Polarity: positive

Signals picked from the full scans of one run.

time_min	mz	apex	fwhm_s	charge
12.57	355.285	6.1e0	4	-
12.57	185.998	5.3e0	5	-
12.58	141.965	6.4e1	8	-
12.58	149.030	2.4e1	5	-
12.60	385.302	1.9e1	3	-
12.60	108.966	1.3e1	6	-
12.61	512.430	5.0e1	9	-
12.61	557.465	1.2e1	4	-
12.61	114.969	1.0e1	4	-
12.61	101.959	4.0e0	4	-
12.62	158.970	5.7e1	7	-
12.62	113.965	4.5e1	6	-
12.62	112.520	3.5e1	8	-
12.63	473.357	8.1e1	4	-
12.63	184.991	6.2e1	5	-
12.63	182.972	6.3e1	6	-
12.63	517.375	5.0e1	4	-
12.63	199.995	5.1e0	4	-
12.64	580.318	2.4e1	4	-
12.65	114.078	1.4e1	5	-
12.65	363.322	1.2e1	3	-
12.65	545.371	7.1e0	4	-
12.66	468.396	6.3e1	8	-
12.66	153.956	8.4e0	5	-
12.67	139.993	8.5e1	10	-
12.68	140.999	3.9e1	5	-
12.68	518.372	1.6e1	4	-
12.68	166.979	9.0e0	4	-
12.68	129.962	3.0e0	2	-
12.69	101.011	1.0e1	13	-
12.70	184.991	5.8e1	3	-
12.70	115.973	3.7e1	4	-
12.71	468.406	5.8e1	3	-
12.71	143.966	5.3e1	5	-
12.71	463.283	5.1e0	4	-
12.72	186.977	4.5e1	8	-
12.72	124.965	1.3e1	7	-
12.72	102.512	7.1e0	7	-
12.73	112.971	1.3e1	5	-
12.73	127.983	3.5e0	7	-
12.74	429.328	1.1e2	9	-
12.74	100.510	6.0e1	22	-
12.74	100.018	1.6e1	5	-
12.74	130.971	1.4e1	4	-
12.74	242.887	7.1e0	3	-
12.74	483.222	6.3e0	4	-
12.74	114.024	1.3e1	2	-
12.75	112.521	2.3e1	4	-
12.75	100.012	2.1e1	9	-
12.75	149.994	1.4e1	4	-
12.76	430.325	2.9e1	2	-
12.76	557.472	7.1e0	4	-
12.77	140.955	2.1e1	9	-
12.77	138.994	1.2e1	4	-
12.77	283.233	4.1e0	4	-
12.79	108.965	1.3e1	3	-
12.79	186.988	4.1e1	2	-
12.80	182.973	7.3e1	7	-
12.80	110.020	4.3e1	11	-
12.80	153.975	1.9e1	3	-
12.80	201.992	4.1e0	6	-
12.81	140.996	4.5e1	4	-
12.81	117.964	1.7e1	6	-
12.82	112.962	1.1e1	4	-
12.83	109.026	6.1e0	12	-
12.84	102.096	6.1e0	3	-
12.84	391.262	4.1e0	5	-
12.85	137.974	2.6e1	9	-
12.85	159.982	1.2e1	5	-
12.85	489.304	5.1e0	4	-
12.85	169.984	5.1e0	6	-
12.85	145.951	2.1e1	4	-
12.85	153.955	8.1e0	5	-
12.86	125.975	1.9e1	5	-
12.86	157.004	1.4e1	4	-
12.86	580.330	1.1e1	2	-
12.86	114.018	9.1e0	5	-
12.87	100.016	1.7e1	5	-
12.87	130.968	1.6e1	5	-
12.87	342.266	7.1e0	5	-
12.87	518.388	6.1e0	5	-
12.88	385.300	1.0e2	11	-
12.88	185.999	6.1e0	4	-
12.89	182.968	6.7e1	11	-
12.89	113.969	3.8e1	3	-
12.89	812.496	1.8e1	3	-
12.90	140.999	3.8e1	3	-
12.90	223.996	4.8e1	7	-
12.90	363.320	4.4e1	8	-
12.90	138.989	1.4e1	5	-
12.90	766.543	7.1e0	4	-
12.93	335.276	3.6e1	7	-
12.93	128.958	2.7e1	13	-
12.93	125.965	2.4e1	5	-
12.93	284.925	1.1e1	3	-
12.94	130.965	1.2e1	3	-
12.95	112.519	2.8e1	4	-
12.95	100.014	1.7e1	7	-
12.96	111.521	4.6e1	4	-
12.96	142.996	2.2e1	6	-
12.96	101.068	1.8e1	8	-
12.97	143.967	6.2e1	12	-
12.97	712.495	1.1e1	5	-
12.98	386.303	2.2e1	4	-
12.98	153.968	2.0e1	5	-
12.98	101.012	1.1e1	2	-
12.99	140.998	4.8e1	4	-
12.99	430.335	1.9e1	4	-
13.00	137.971	2.5e1	8	-
13.00	581.284	5.1e0	4	-
13.01	113.018	3.1e1	5	-
13.01	145.956	2.7e1	5	-
13.01	144.989	1.8e1	4	-
13.01	126.972	2.0e1	4	-
13.02	186.980	5.3e1	3	-
13.02	165.995	4.3e1	7	-
13.02	474.329	5.1e0	3	-
13.05	184.994	7.6e1	9	-
13.05	895.519	6.0e1	9	-
13.05	100.012	1.5e1	6	-
13.05	130.969	1.1e1	5	-
13.06	110.022	4.4e1	9	-
13.06	143.970	6.0e1	7	-
13.06	142.989	2.7e1	7	-
13.07	711.447	2.3e1	6	-
13.07	897.542	1.2e1	5	-
13.08	100.510	7.1e1	21	-
13.08	341.275	5.6e1	9	-
13.08	385.287	3.9e1	5	-
13.08	115.971	3.8e1	3	-
13.08	117.969	1.5e1	6	-
13.08	114.077	9.1e0	5	-
13.08	169.990	7.1e0	4	-
13.09	113.014	3.8e1	9	-
13.09	549.421	3.5e1	8	-
13.09	128.950	1.4e1	6	-
13.09	723.535	8.1e0	5	-
13.10	139.993	1.1e2	30	-
13.10	531.410	8.3e1	6	-
13.10	111.523	5.5e1	5	-
13.11	546.408	2.6e1	4	-
13.12	101.507	1.1e1	12	-
13.12	157.006	8.1e0	4	-
13.15	101.071	1.9e1	3	-
13.15	110.973	5.5e0	5	-
13.15	488.387	5.1e0	5	-
13.16	154.974	4.9e1	12	-
13.16	144.989	1.8e1	5	-
13.17	115.969	4.2e1	19	-
13.17	110.018	4.2e1	2	-
13.17	112.519	3.9e1	10	-
13.17	142.999	1.6e1	8	-
13.17	108.027	1.1e1	4	-
13.18	487.400	1.7e1	5	-
13.19	113.969	4.6e1	8	-
13.19	140.958	2.1e1	6	-
13.21	141.974	8.8e1	6	-
13.21	509.296	6.5e1	9	-
13.21	112.523	3.2e1	6	-
13.21	385.298	2.5e1	4	-
13.21	100.016	1.6e1	11	-
13.22	183.971	1.5e1	7	-
13.22	567.203	1.4e1	3	-
13.22	474.302	1.2e1	2	-
13.22	155.979	1.2e1	4	-
13.22	524.322	8.1e0	6	-
13.22	146.980	7.6e0	4	-
13.23	143.965	6.0e1	5	-
13.23	165.992	3.3e1	8	-
13.23	335.265	2.8e1	3	-
13.23	563.207	2.6e1	3	-
13.23	100.009	1.7e1	4	-
13.23	812.531	1.2e1	5	-
13.23	130.974	1.2e1	3	-
13.23	169.981	1.2e1	5	-
13.23	172.984	9.7e0	4	-
13.23	102.505	5.1e0	3	-
13.24	156.992	1.5e1	7	-
13.24	471.139	7.1e0	5	-
13.24	483.143	6.1e0	4	-
13.25	353.278	3.5e1	7	-
13.25	575.407	2.3e1	3	-
13.25	114.082	8.1e0	4	-
13.27	182.964	5.9e1	3	-
13.27	110.022	3.8e1	9	-
13.27	497.130	4.1e0	5	-
13.28	137.975	2.8e1	10	-
13.28	128.958	1.9e1	8	-
13.28	101.015	1.3e1	3	-
13.28	185.999	8.1e0	4	-
13.28	540.571	5.1e0	4	-
13.28	158.971	3.5e1	4	-
13.29	100.012	2.4e1	3	-
13.29	576.395	6.1e0	3	-
13.30	143.969	6.2e1	4	-
13.30	112.520	3.9e1	26	-
13.31	139.995	9.9e1	8	-
13.31	100.508	5.8e1	5	-
13.31	154.973	3.9e1	4	-
13.32	101.071	2.7e1	9	-
